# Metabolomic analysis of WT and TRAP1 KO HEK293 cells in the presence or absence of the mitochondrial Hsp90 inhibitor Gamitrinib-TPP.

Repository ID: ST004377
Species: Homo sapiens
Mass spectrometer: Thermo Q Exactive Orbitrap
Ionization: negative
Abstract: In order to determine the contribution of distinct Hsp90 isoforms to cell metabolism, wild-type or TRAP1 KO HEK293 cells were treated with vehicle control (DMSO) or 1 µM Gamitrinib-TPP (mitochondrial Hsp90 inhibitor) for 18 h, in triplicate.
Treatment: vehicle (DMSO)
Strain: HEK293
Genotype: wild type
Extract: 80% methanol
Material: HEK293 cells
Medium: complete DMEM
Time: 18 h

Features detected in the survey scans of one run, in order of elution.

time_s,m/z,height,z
17,91.030,1.4e5,-
22,155.010,3.8e4,-
28,127.999,4.5e4,-
32,232.925,1.3e5,-
32,127.999,4.4e4,-
46,155.010,3.6e4,-
53,141.011,3.7e4,-
54,141.012,3.6e4,-
58,155.010,3.8e4,-
68,141.023,3.8e4,-
68,141.013,3.8e4,-
68,128.031,3.4e4,-
72,127.999,3.3e4,-
74,232.925,2.7e5,-
76,91.030,9.9e4,-
77,141.011,4.2e4,-
82,286.917,2.9e4,-
84,141.022,3.8e4,-
85,149.061,3.3e4,-
85,128.040,3.2e4,-
85,155.010,2.8e4,-
85,101.981,2.7e4,-
86,328.985,2.6e4,-
89,127.999,3.5e4,-
90,141.023,3.9e4,-
93,155.010,3.3e4,-
101,91.030,1.1e5,-
101,147.031,3.5e4,-
102,141.011,4.3e4,-
102,162.042,2.8e4,-
105,141.023,4.0e4,-
106,155.010,3.1e4,-
108,286.974,3.6e4,-
108,305.024,2.9e4,-
110,232.925,3.0e5,-
110,146.966,2.0e5,-
110,194.906,1.3e5,-
110,314.928,5.1e4,-
110,210.932,3.4e4,-
110,336.965,2.5e4,-
116,747.529,6.9e4,1
117,91.030,8.3e4,-
118,627.527,3.5e4,-
118,773.548,2.8e4,-
119,309.175,5.9e4,-
119,141.012,5.3e4,-
119,353.201,3.2e4,-
121,279.164,6.2e4,-
121,655.559,6.0e4,1
121,491.359,4.3e4,-
122,403.307,4.2e5,1
122,844.626,9.6e4,1
122,400.307,8.7e4,-
122,445.354,4.9e4,-
122,367.213,4.5e4,-
122,104.333,4.0e4,-
122,155.010,3.3e4,-
122,345.282,2.6e4,-
123,365.247,2.5e5,1
123,375.276,1.8e5,1
123,818.607,1.8e5,1
123,321.174,1.6e5,-
123,816.591,1.4e5,1
123,297.153,1.3e5,1
123,449.174,1.3e5,1
123,250.145,8.5e4,-
123,108.021,6.9e4,-
123,233.155,5.7e4,-
123,866.611,4.8e4,1
123,842.610,4.4e4,-
123,136.027,4.3e4,-
123,372.276,4.2e4,-
123,130.041,3.7e4,-
123,162.042,3.6e4,-
123,93.021,3.4e4,-
123,463.328,3.4e4,-
123,127.999,3.4e4,-
123,109.004,3.2e4,-
123,128.026,2.6e4,-
123,105.010,2.6e4,-
124,239.060,1.6e5,-
124,91.030,1.2e5,-
124,104.021,7.8e4,-
124,327.233,5.8e4,-
124,273.128,5.3e4,-
124,840.595,5.1e4,1
124,459.203,5.1e4,-
124,313.079,4.6e4,-
124,804.590,4.2e4,-
124,223.029,3.6e4,-
124,413.198,3.1e4,-
126,235.134,1.9e5,1
126,790.575,1.6e5,1
126,885.570,7.5e4,1
126,445.200,6.6e4,-
126,379.253,4.1e4,-
126,120.057,3.4e4,-
126,311.296,3.3e4,-
126,127.999,2.8e4,-
126,838.578,2.7e4,-
